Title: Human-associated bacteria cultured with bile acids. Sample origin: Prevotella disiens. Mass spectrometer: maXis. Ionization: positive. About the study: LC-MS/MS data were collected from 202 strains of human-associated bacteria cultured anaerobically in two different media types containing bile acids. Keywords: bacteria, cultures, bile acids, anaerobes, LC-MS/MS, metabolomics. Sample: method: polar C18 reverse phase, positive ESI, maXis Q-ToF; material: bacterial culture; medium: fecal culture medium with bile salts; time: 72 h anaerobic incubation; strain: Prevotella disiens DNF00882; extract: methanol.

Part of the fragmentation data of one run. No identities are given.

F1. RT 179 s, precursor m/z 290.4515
strong (>30%): 91.0561 119.0489 136.0764
medium (5-30%): 86.0950 92.0554 115.9630 121.0680 146.0582 147.0425 148.0482 158.0106 179.0009 187.0898 188.9195 210.0812 215.0265 216.0791 217.1243 219.0862 227.0908 232.0387 240.0868 249.0525 263.0812 267.0320 271.0943 272.1366 274.0945 283.1304

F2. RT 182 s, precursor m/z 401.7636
strong (>30%): 229.1563 251.1499 364.2343
medium (5-30%): 86.0966 110.0720 166.0612 178.1370 183.1491 211.1434 223.1572 224.1585 230.1574 233.1384 234.1256 252.1520 261.1346 279.1482 365.2386 376.1978 377.1970
weak (<5%): 111.0762 115.9617 120.0812 149.0961 167.0643 206.1265 215.1418 253.1558 262.1404 269.0934 276.1665 291.2191 292.2253 296.2332 324.2301 378.1975

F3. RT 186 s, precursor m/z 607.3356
strong (>30%): 230.1145
medium (5-30%): 116.0703 136.0761 171.0492 183.1512 185.1681 213.0886 213.1620 214.0956 215.1372 217.1251 231.1131 245.1195 245.1417 261.1252 285.1436 303.0900 337.2244 349.1467 357.1404 359.2104 359.6998 365.2171 380.2070 399.1970 406.6907 408.1955 443.1401 446.2445 452.2329 475.2671 478.2874 496.2654 562.2794 586.7283 594.3297

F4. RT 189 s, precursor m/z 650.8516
strong (>30%): 136.0762 173.1302 183.1523 201.1222 230.1120 244.0958 365.2175
medium (5-30%): 84.0790 85.0882 167.0724 213.1249 231.1138 235.1398 252.1321 278.1494 282.1234 300.1958 322.1953 337.2272 340.1644 360.2227 366.2203 375.6702 399.2133 408.2030 413.1993 442.1870 476.1820 484.2806 512.2812 530.3093 551.3064 577.3010 594.3193 609.3447 628.3012

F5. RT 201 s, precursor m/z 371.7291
strong (>30%): 86.0969 127.0870 155.0834 183.1496 217.1345 284.1393 302.1520
medium (5-30%): 118.0894 120.0805 146.0585 160.0753 184.1522 185.0749 188.0721 195.1552 199.1295 199.1765 211.1460 214.1344 223.1442 231.1718 243.1556 246.1404 249.9117 256.1482 269.2683 275.1386 275.1577 285.1520 285.2051 314.1799 321.1172 324.2228 326.4039 329.2021 370.2059

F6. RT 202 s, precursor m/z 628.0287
strong (>30%): 229.1541 292.1314
medium (5-30%): 86.0969 110.0735 136.0762 169.1329 181.0967 187.1087 211.1448 215.1041 215.1391 227.1027 231.1722 232.1754 251.1525 264.1350 280.1708 412.7452 421.1772 580.3036 623.2910 625.0284 626.3727
weak (<5%): 164.0714 197.1281 198.1295 226.1189 293.1349 308.1651 340.2535 348.1209 351.2050 366.1567 366.2148 381.7087 412.2218

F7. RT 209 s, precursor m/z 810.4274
strong (>30%): 199.1452 661.8251 662.3273
medium (5-30%): 169.1368 171.1485 200.1492 217.1324 298.2093 299.2137 559.7646 609.2996 613.7922 662.8265 663.3250 708.3637 711.3617 711.8490 711.8795 712.3609
weak (<5%): 147.0778 183.1503 201.1194 227.1049 253.1894 284.1262 342.1800 393.1729 395.2642 457.2016 613.2990 652.8170 708.8742 718.3317 738.3890 741.3213 758.4069

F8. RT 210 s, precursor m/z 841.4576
strong (>30%): 227.1030 296.1961 326.1701 427.2553 475.2220 525.3009 583.3244 624.3688 625.3761
medium (5-30%): 86.0982 185.0903 197.1292 199.1082 228.1071 230.1122 242.1532 249.1282 298.1777 383.2269 384.2390 395.2670 409.2060 411.2347 428.2533 437.2048 455.2650 476.2203 507.2921 509.2762 526.3060 584.3334 603.2753 606.3608 607.3442 626.3735 809.4214

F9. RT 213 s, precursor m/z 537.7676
strong (>30%): 120.0809 219.1491
medium (5-30%): 121.0860 166.0844 227.1012 247.1430 265.1536 312.1787 379.6841 400.1750 422.6994 491.2569 513.2368
weak (<5%): 136.0780 197.0757 212.1517 217.1264 220.1518 284.1688 318.1777 334.6627 340.1624 355.1639 372.2432 379.1844 406.1963 493.1928 493.6588 536.2532

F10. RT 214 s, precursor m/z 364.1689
strong (>30%): 120.0806 326.1424
medium (5-30%): 90.9780 121.0854 166.0851 219.1531 255.0727 271.1155 293.1438 327.1462 340.1444 349.1490
weak (<5%): 126.0889 131.0514 184.8833 203.0124 204.1059 253.1018 264.0983 266.1323 285.1375 316.0541 339.1281 347.7000 348.0782 358.1542 359.2495

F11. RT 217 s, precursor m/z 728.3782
strong (>30%): 245.1134 310.1388 409.2112 480.2792 508.2794 607.3372
medium (5-30%): 120.0767 169.1310 181.1046 211.1396 227.1045 234.1117 246.1136 256.1717 268.2035 275.1055 284.1668 354.1214 378.6518 381.2149 383.1706 431.1883 432.1913 442.7491 500.2894 530.2655 539.7850 558.7888 579.2186 594.8583 614.0397 629.3340 635.2863 687.5324 690.7869 704.3757

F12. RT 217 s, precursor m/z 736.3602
strong (>30%): 736.3618
medium (5-30%): 158.0842 169.1370 183.1493 197.1244 199.1435 213.0920 214.1258 219.1351 226.1563 229.1610 326.1737 337.1861 352.2050 365.1812 409.2009 425.2316 474.1995 479.7506 481.7396 488.7181 508.2794 558.7943 585.8104 589.9550 592.3029 592.8236 602.3134 614.3094 622.3003 624.8159 678.4635 685.3509 691.7192 726.6934 728.3344

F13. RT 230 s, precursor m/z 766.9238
strong (>30%): 310.1390 344.1801 409.2076 508.2750 583.3191
medium (5-30%): 86.0815 86.0956 157.0828 173.1292 189.0693 197.1291 198.1267 199.1125 227.1019 242.1572 326.1786 327.1675 342.1800 345.1811 381.2061 382.2115 395.2466 454.2361 456.2665 480.2878 481.2838 506.2444 509.2814 608.3443 611.7391 661.6389 686.7439 688.3664 706.6307 752.8469 760.8787

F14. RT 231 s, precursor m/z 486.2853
strong (>30%): 486.2795
medium (5-30%): 86.0988 97.9928 130.0866 132.0804 133.9724 150.9847 153.0246 159.1160 196.1374 198.0428 211.1608 218.8562 220.8799 225.9241 227.1834 234.8796 244.8877 246.8249 247.9621 261.1490 282.9843 284.8961 300.9182 301.9333 310.1216 312.1707 314.8965 327.7625 364.0707 368.2549 398.7977 399.9768 454.7405 484.1528 484.2818

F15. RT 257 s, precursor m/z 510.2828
strong (>30%): 510.2813
medium (5-30%): 159.1170 163.0846 165.0116 188.9169 205.1819 257.9210 267.1451 291.1261 321.1125 331.2242 351.1400 367.2591 386.2648 409.8575 414.1822 417.2430 439.7743 450.2364 452.8040 474.2702 475.2409 492.2907 504.2642
weak (<5%): 328.9002 357.8549 456.2585

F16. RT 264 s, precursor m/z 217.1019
strong (>30%): 93.0727 158.0745 199.0437 201.0263
medium (5-30%): 76.9518 80.9482 81.0682 98.9865 99.0440 109.0951 117.0703 118.9215 134.9447 136.9296 139.9740 140.9164 145.1049 147.0259 147.8674 154.0669 154.9431 158.0191 161.0593 173.0297 175.1341 183.0622 184.0686 196.0186 198.0367 198.1845 201.1015 202.0399 217.1024

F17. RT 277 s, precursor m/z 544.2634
strong (>30%): 544.2636
medium (5-30%): 128.9595 133.9817 140.9436 194.9978 207.0073 208.8955 260.8841 263.1271 279.0993 332.2311 337.9657 338.9913 348.8017 363.0265 388.8714 396.2477 427.8300 441.1609 443.7562 475.1631 498.1786 524.9310
weak (<5%): 182.0618 261.9469 272.1107 324.8797 446.8839 469.1905

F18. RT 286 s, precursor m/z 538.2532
strong (>30%): 538.2520
medium (5-30%): 184.0748 194.9411 212.9026 232.9133 242.9225 248.8866 262.9219 263.0718 273.0825 274.8316 287.9494 292.8750 293.1601 302.1734 305.2942 307.0798 308.9228 311.0088 332.8582 356.7921 418.7739 420.9297 421.1915 425.0866 476.7944 481.2265 496.8052 502.2058 504.2569 517.2302 518.1929 520.2211 521.2552

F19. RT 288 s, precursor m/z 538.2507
strong (>30%): 538.2507
medium (5-30%): 215.1171 216.0546 220.9332 225.0190 238.9051 238.9812 242.0346 250.2686 282.8651 282.9833 323.1103 332.2046 340.9834 384.2371 390.9755 413.9731 466.9923 468.7418 502.2203 503.2265 511.2221 518.2333 520.2361 521.2318 525.2414
weak (<5%): 184.0695 201.0360 272.2132 305.0605 309.9655 318.8723 338.0012 355.2566 423.0294 464.7361

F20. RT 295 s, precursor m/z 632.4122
strong (>30%): 355.2642 356.2669 465.2543
medium (5-30%): 337.2538 373.2733 431.2776 432.2790 447.2429 466.2565
weak (<5%): 161.1337 213.1638 245.1544 319.2423 357.2711 374.2777 410.2592 429.2330 437.2743 448.2414 467.2614 483.2665 484.2712

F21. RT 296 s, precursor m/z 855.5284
strong (>30%): 447.2438 453.2627 465.2536 855.5234
medium (5-30%): 126.0913 183.1546 196.1190 245.0882 355.2708 356.2686 361.2189 387.1211 431.2790 433.2844 448.2472 463.2265 466.2528 467.8963 483.2605 487.2818 511.2076 567.1683 589.8415 633.8835 679.6126 719.1915 742.7920
weak (<5%): 169.0950 311.1732 411.2212 429.2212 447.1980 466.9091 484.2724 751.3080 841.5395

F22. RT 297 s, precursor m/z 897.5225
strong (>30%): 489.2339 491.2293
medium (5-30%): 431.2769 453.2614 490.2384 492.2340 897.5185
weak (<5%): 86.0684 247.1101 355.2685 369.2182 373.2853 391.1249 432.2781 437.7289 453.7101 454.2709 490.3155 492.0500 493.2432 526.2431 537.2242 629.2952 651.4117 769.7491 812.4227 839.5652 855.5182 856.5027 856.5437 861.5499 862.5648 894.5187

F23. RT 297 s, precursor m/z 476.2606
strong (>30%): 355.2655 356.2654 432.2785 447.2392 465.2564 466.2621
medium (5-30%): 98.0202 120.0802 140.0662 147.1155 163.1482 169.0894 189.1713 195.1430 216.1754 261.1844 263.1783 289.1515 292.2396 319.1984 331.2215 346.1614 357.2702 373.2702 374.2110 419.2084 419.2449 431.2537 431.2774 433.2821 446.2207 448.2462 449.2668 467.2735 470.2567 473.3099

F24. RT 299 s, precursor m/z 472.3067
strong (>30%): 355.2605 431.2759
medium (5-30%): 80.9494 105.0677 149.1297 184.9414 185.1325 194.1228 229.1571 237.1660 245.1552 247.1722 249.1636 293.2372 323.1552 357.1489 364.6539 385.0602 413.2512 417.2348 418.2422 429.2306 432.2795 433.2846 433.3450 434.2780 436.2472 437.9903 447.2370 449.2808 453.2611 454.2968 455.3083 465.2231 465.2609 466.2496

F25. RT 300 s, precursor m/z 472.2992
strong (>30%): 355.2678 431.2785
medium (5-30%): 135.0018 147.1130 154.9005 196.0636 199.1445 201.0417 207.1380 229.1989 235.1737 249.0915 275.1493 281.2658 295.8990 309.1463 336.2527 346.8884 350.0438 355.1478 368.9963 397.2920 403.0264 415.2912 430.2386 432.2811 433.2856 437.2519 447.2401 448.2536 449.2820 451.0065 453.2604 454.0769 462.1549 465.2528

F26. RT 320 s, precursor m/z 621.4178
strong (>30%): 477.9887 540.0074 558.0151
medium (5-30%): 269.9330 287.9459 289.9408 290.9288 331.9528 333.9525 351.9609 373.9615 391.9740 393.9720 395.9711 413.9788 414.9775 415.9738 455.9841 475.9973 476.9922 478.9910 541.0106 559.0234
weak (<5%): 125.9926 186.9646 267.9453 291.9377 292.9253 352.9460 353.9565 411.9772 416.9616 457.9762 498.0014 542.0020 621.4139

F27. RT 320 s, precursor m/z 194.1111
strong (>30%): 107.0501 135.0452
medium (5-30%): 81.9442 91.0586 136.0484 162.9033
weak (<5%): 102.9706 185.9464

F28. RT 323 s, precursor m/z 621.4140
strong (>30%): 477.9872 540.0047 558.0152
medium (5-30%): 292.9233 331.9561 349.9761 351.9605 393.9722 413.9760 415.9729 455.9879 475.9959 541.0080 559.0193 602.0238
weak (<5%): 125.9908 204.9790 245.9408 248.9754 249.9235 265.9471 287.9499 289.9450 290.0094 310.9991 311.9487 333.9454 352.9452 354.9388 371.9781 373.9640 391.9706 395.9612 457.9786 476.9818 478.9832

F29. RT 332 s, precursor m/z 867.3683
strong (>30%): 453.1681
medium (5-30%): 454.1780 455.1737
weak (<5%): 135.0029 136.0732 185.1681 267.1075 318.1034 360.8739 452.2953 456.1829 460.8939 461.8125 462.8731 471.2150 471.2849 471.3417 476.8302 489.2011 504.8900 506.7853 514.7296 532.7164 561.7927 569.0032 573.8148 590.1445 596.8578 615.3858 670.1350 684.7709 692.0198 705.7347 751.0529 814.3806 826.0228

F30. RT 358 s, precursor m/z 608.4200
strong (>30%): 357.2798
medium (5-30%): 358.2830 359.2881 431.2477 449.2596 450.2574 467.2674
weak (<5%): 147.1147 163.1496 175.1512 189.1625 221.1540 243.2134 247.1669 321.2592 339.2709 394.2640 394.7667 403.2711 403.7770 412.2733 412.7771 421.2797 432.2535 468.2731

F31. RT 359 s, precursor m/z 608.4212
strong (>30%): 357.2800 358.2823
medium (5-30%): 339.2653 403.2647 412.7819 413.2372 431.2448 432.2502 449.2580 450.2608 467.2696 468.2722
weak (<5%): 161.1291 175.1485 182.1268 195.1314 201.1656 203.1770 225.1683 243.1733 247.1713 261.1869 275.1970 295.2418 340.2805 359.2844 394.2700 394.7683 395.2871 414.2702 422.2750 433.2528 437.2703 590.4119 599.4188 608.4175

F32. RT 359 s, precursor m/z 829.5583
strong (>30%): 437.2665 438.2700
medium (5-30%): 357.2847 435.2573 437.1938 439.2765 825.5297 829.5576
weak (<5%): 415.2851 432.2575 438.1931 627.3878 635.3637 757.4927 758.5198 826.5536 827.5280

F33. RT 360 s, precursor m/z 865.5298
strong (>30%): 437.2654 473.2394 474.2419 475.2376
medium (5-30%): 80.9463 82.9470 107.0868 251.8340 337.2889 438.2744 476.2457 825.5580
weak (<5%): 142.0850 209.1308 415.2616 433.2113 453.1644 455.2150 470.2690 471.1708 474.1642 476.1220 477.2430 487.1181 506.2586 524.8433 541.2273 544.1659 565.9294 628.2945 701.1340 723.1629 817.4857 823.5217 825.0355 826.5403

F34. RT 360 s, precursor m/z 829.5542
strong (>30%): 437.2659 438.2694
medium (5-30%): 415.2802 435.2497 437.1927 438.1988 757.5178 829.5615
weak (<5%): 184.0812 271.2085 345.2490 355.9406 373.1362 428.2659 438.3718 600.3617 687.7442 760.1563 810.5665 825.5351

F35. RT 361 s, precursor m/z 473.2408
strong (>30%): 80.9479 437.2669
medium (5-30%): 136.9302 163.1127 251.0504 252.0600 253.1961 264.9780 293.1420 307.1132 311.2432 343.1645 357.2794 366.0737 395.2169 413.1903 413.2338 415.2781 416.2924 419.2553 423.2363 429.0849 431.2490 433.2958 438.2653 448.2297 449.2585 452.9359 467.2718
weak (<5%): 422.2382 432.2476 438.4948 467.3176

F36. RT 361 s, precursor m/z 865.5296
strong (>30%): 473.2397 474.2454
medium (5-30%): 80.9469 437.2654 438.2735 475.2427 476.2451
weak (<5%): 110.0710 328.0369 337.2788 339.2762 367.9881 421.1851 432.2575 438.2108 473.1723 475.1884 477.2219 477.2882 479.2985 492.3048 496.2164 510.2801 565.1287 569.1555 580.0105 591.1852 632.8667 642.2993 736.0984 753.3237 786.7925 795.2974 824.5455 825.5260 863.5021

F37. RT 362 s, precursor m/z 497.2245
strong (>30%): 437.2644 438.2628
medium (5-30%): 82.9456 83.0580 86.0991 90.9789 107.9687 119.0784 136.9284 158.9637 180.8851 182.9155 184.0782 191.1493 201.0237 214.0030 220.9325 302.8576 319.0214 326.1727 358.2826 361.1746 361.2398 431.2530 432.2545 439.2782 440.9793 444.2339 445.7508 456.2615 494.4363 495.2184 497.2310
weak (<5%): 327.1823 415.2817 457.2391

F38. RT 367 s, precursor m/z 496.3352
strong (>30%): 90.9760 184.0738
medium (5-30%): 107.9676 124.9971 126.0043 127.0082 145.0995 158.1510 158.9631 162.9296 184.8890 185.0778 186.0791 191.1011 212.9025 214.9192 215.9777 220.9333 226.9605 241.0868 243.0201 247.1740 276.2086 311.2549 341.1657 342.8828 343.7891 389.8740 419.2108 419.2917 431.2514 437.2630 439.2713 454.2647 455.2715 466.9906

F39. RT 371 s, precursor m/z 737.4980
strong (>30%): 737.5014
medium (5-30%): 90.9758 138.0498 158.9668 184.0678 185.9919 228.9532 258.9991 265.0986 278.9167 295.1479 315.1954 320.8745 323.8322 332.9519 342.8953 402.8877 435.0189 450.7458 469.2793 470.7592 478.4429 514.9190 530.8618 533.0207 547.2593 550.5152 560.2045 600.9720 602.5794 618.0605 632.7045 636.9655 677.2256 698.0151 721.1020

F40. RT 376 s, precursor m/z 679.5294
strong (>30%): 538.5199 539.5284
medium (5-30%): 95.0900 128.9542 184.0710 195.0752 200.9496 274.9115 284.2976 292.8766 308.3026 326.3116 334.9711 336.9236 340.8489 340.9189 350.8358 359.8732 432.2386 520.5142 536.5098 538.6477 540.5214 677.5190
weak (<5%): 107.9633 120.9870 137.1331 266.2897 290.8764 348.2474 475.0810 478.8172 536.7324 544.4946 575.1716 590.4316
